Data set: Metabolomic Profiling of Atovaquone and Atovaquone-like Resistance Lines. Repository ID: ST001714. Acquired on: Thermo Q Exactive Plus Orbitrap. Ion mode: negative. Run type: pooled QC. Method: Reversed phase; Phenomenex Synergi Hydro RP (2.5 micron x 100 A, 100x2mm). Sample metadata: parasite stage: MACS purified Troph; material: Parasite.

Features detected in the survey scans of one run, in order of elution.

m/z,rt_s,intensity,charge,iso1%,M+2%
253.030,494,1.3e5,-,-,-
174.992,494,1.1e5,-,-,-
209.004,494,3.1e5,-,-,-
195.099,494,1.7e5,-,-,-
181.009,494,1.3e5,-,-,-
149.045,495,1.8e5,-,-,-
289.033,496,4.3e5,1,7,-
251.071,496,4.6e5,1,7,-
237.091,496,1.5e5,-,-,-
364.035,497,2.7e5,-,-,-
253.060,498,3.9e5,1,12,28
426.035,498,2.6e5,1,12,-
307.075,499,6.5e5,-,-,-
187.072,499,1.5e5,-,-,-
366.032,499,9.6e4,-,-,-
329.062,499,4.7e5,1,9,-
115.040,499,2.5e5,-,-,-
342.053,499,1.6e5,-,-,-
280.079,499,1.1e5,-,-,-
566.106,500,1.5e5,-,-,-
651.107,500,1.3e5,1,23,-
711.137,500,1.4e5,1,25,-
636.146,502,1.8e5,1,21,-
406.002,502,1.2e5,-,-,-
288.066,502,9.8e4,-,-,-
272.089,502,3.0e5,-,-,-
145.087,502,2.7e5,-,-,-
306.022,502,1.8e5,-,-,-
235.119,502,1.3e5,-,-,-
330.054,503,1.8e5,-,-,-
149.061,503,1.6e5,-,-,-
143.071,503,1.6e5,-,-,-
404.045,503,4.0e5,-,-,-
491.085,503,2.5e5,1,14,-
410.062,504,1.7e5,1,17,-
229.156,506,1.5e5,-,-,-
109.008,506,1.2e5,-,-,-
129.015,506,1.0e5,-,-,-
155.071,508,2.6e5,-,-,-
145.050,508,1.5e5,-,-,-
118.969,509,2.6e5,-,-,-
116.972,511,7.5e5,-,-,-
104.043,511,3.2e5,-,-,-
261.029,511,2.1e5,-,-,-
92.928,511,1.5e5,-,-,-
253.030,511,1.2e5,-,-,-
160.999,511,5.8e5,-,-,-
202.987,511,5.6e5,1,5,-
154.928,511,4.4e5,-,-,-
156.991,511,3.6e5,-,-,-
157.123,511,3.0e5,-,-,-
192.958,511,2.6e5,-,-,-
157.087,511,2.6e5,-,-,-
112.986,511,2.5e5,-,-,-
146.983,511,2.1e5,-,-,-
222.999,511,2.0e5,-,-,-
260.976,511,1.8e5,-,-,-
162.996,511,1.8e5,-,-,-
164.957,511,1.6e5,-,-,-
171.103,511,1.5e5,-,-,-
125.003,511,1.1e5,-,-,-
245.034,511,1.0e5,-,-,-
215.033,513,3.0e5,-,-,-
303.049,513,9.7e4,-,-,-
205.983,514,3.3e5,-,-,-
284.990,514,1.4e5,-,-,-
161.045,515,1.3e5,-,-,-
113.022,516,1.8e5,-,-,-
209.004,517,3.2e5,-,-,-
181.009,517,2.7e5,-,-,-
267.046,517,2.2e5,-,-,-
229.069,517,1.7e5,-,-,-
247.013,517,9.9e4,-,-,-
183.005,517,9.8e4,-,-,-
267.065,517,3.7e5,1,10,6
204.124,517,3.0e5,1,12,-
219.087,517,1.6e5,-,-,-
146.966,517,1.5e5,-,-,-
186.046,517,1.4e5,1,17,-
160.935,517,1.1e5,-,-,-
254.959,518,1.8e5,-,-,-
281.081,518,1.4e5,-,-,-
229.012,519,7.5e5,1,5,-
322.044,520,4.1e5,1,10,-
119.947,522,4.3e5,-,-,-
97.965,522,2.0e5,-,-,-
174.002,522,3.1e5,-,-,-
129.976,523,2.0e5,-,-,-
161.913,525,4.6e5,-,-,-
159.965,525,4.3e5,-,-,-
181.947,525,4.3e5,-,-,-
326.193,525,3.5e5,1,14,-
225.926,525,2.5e5,-,-,-
225.994,525,2.5e5,-,-,-
222.952,525,2.3e5,-,-,-
231.943,525,1.5e5,-,-,-
254.136,525,1.3e5,-,-,-
301.981,525,1.4e5,-,-,-
243.899,525,1.3e5,-,-,-
181.027,528,3.7e5,1,7,-
215.029,528,1.8e5,-,-,-
121.944,528,1.4e5,-,-,-
88.040,530,3.1e5,-,-,-
212.054,530,2.5e5,-,-,-
111.020,533,4.5e5,-,-,-
305.023,533,2.9e5,-,-,-
260.976,533,1.6e5,-,-,-
162.996,533,1.2e5,-,-,-
116.972,534,5.1e5,-,-,-
160.999,534,3.2e5,-,-,-
118.969,534,1.8e5,-,-,-
211.074,534,1.3e5,-,-,-
253.030,534,9.8e4,-,-,-
201.017,534,9.9e4,-,-,-
169.048,536,3.4e5,-,-,-
154.928,536,2.3e5,-,-,-
171.139,536,1.7e5,-,-,-
222.999,536,1.5e5,-,-,-
149.043,536,1.0e5,-,-,-
171.027,536,7.0e5,-,-,-
267.046,536,2.4e5,-,-,-
148.061,536,2.3e5,-,-,-
143.021,536,2.0e5,-,-,-
157.012,536,1.1e5,-,-,-
209.004,538,3.1e5,-,-,-
390.128,538,1.2e5,1,17,-
344.102,538,1.0e5,-,-,-
143.032,539,1.0e5,-,-,-
164.957,540,1.2e5,-,-,-
196.092,541,4.2e5,-,-,-
181.009,541,3.1e5,-,-,-
110.976,541,6.4e5,-,-,-
229.069,542,1.7e5,-,-,-
127.040,542,1.7e5,-,-,-
381.009,542,1.4e5,-,-,-
189.008,544,2.1e5,-,-,-
157.048,544,1.2e5,-,-,-
117.929,544,1.1e5,-,-,-
204.124,544,3.7e5,1,11,-
160.935,544,1.5e5,-,-,-
99.006,545,2.5e5,-,-,-
174.992,545,2.2e5,-,-,-
195.099,545,1.0e5,-,-,-
299.006,545,7.6e5,-,-,-
104.043,545,3.0e5,-,-,-
113.022,545,2.8e5,-,-,-
94.981,545,1.4e5,-,-,-
262.166,545,1.1e5,-,-,-
259.022,546,6.0e5,-,-,-
100.934,546,2.4e5,-,-,-
173.045,546,1.1e5,-,-,-
273.038,547,5.7e5,1,8,-
135.045,547,1.6e5,-,-,-
176.002,547,1.3e5,-,-,-
256.996,547,1.0e5,-,-,-
267.065,548,2.0e5,1,9,-
197.007,549,7.1e5,1,7,-
213.038,549,6.2e5,1,8,-
144.967,549,4.0e5,-,-,-
154.996,549,3.1e5,-,-,-
171.986,549,3.1e5,-,-,-
251.015,549,3.1e5,1,10,-
206.967,549,2.3e5,-,-,-
146.964,549,1.4e5,-,-,-
190.994,549,1.3e5,-,-,-
199.022,549,1.1e5,-,-,-
300.135,549,2.4e5,1,20,-
244.998,549,2.1e5,-,-,-
246.135,551,1.4e5,-,-,-
197.043,551,1.2e5,-,-,-
115.040,552,7.1e5,1,5,-
250.994,552,1.3e5,-,-,-
698.079,556,1.3e5,-,-,-
540.031,559,2.7e5,1,18,4
601.078,559,1.7e5,2,46,-
744.105,559,2.5e5,1,27,8
760.079,560,1.6e5,1,29,7
261.029,564,2.1e5,1,10,-
204.124,566,2.7e5,-,-,-
364.119,567,1.2e5,1,17,-
186.047,567,1.2e5,-,-,-
134.895,568,1.0e5,-,-,-
469.064,568,9.8e4,-,-,-
143.108,569,1.4e5,-,-,-
222.999,569,1.2e5,-,-,-
180.088,569,3.0e5,1,9,-
100.040,569,2.1e5,-,-,-
171.028,570,5.5e5,1,6,-
211.010,570,4.3e5,-,-,-
204.124,570,3.7e5,1,10,-
113.022,570,3.6e5,-,-,-
143.991,570,3.5e5,-,-,-
116.972,570,3.1e5,-,-,-
156.991,570,2.9e5,-,-,-
174.993,570,2.8e5,1,5,-
162.077,570,2.8e5,1,9,-
94.981,570,1.8e5,-,-,-
143.021,570,1.8e5,-,-,-
130.087,570,1.6e5,-,-,-
229.069,570,1.4e5,-,-,-
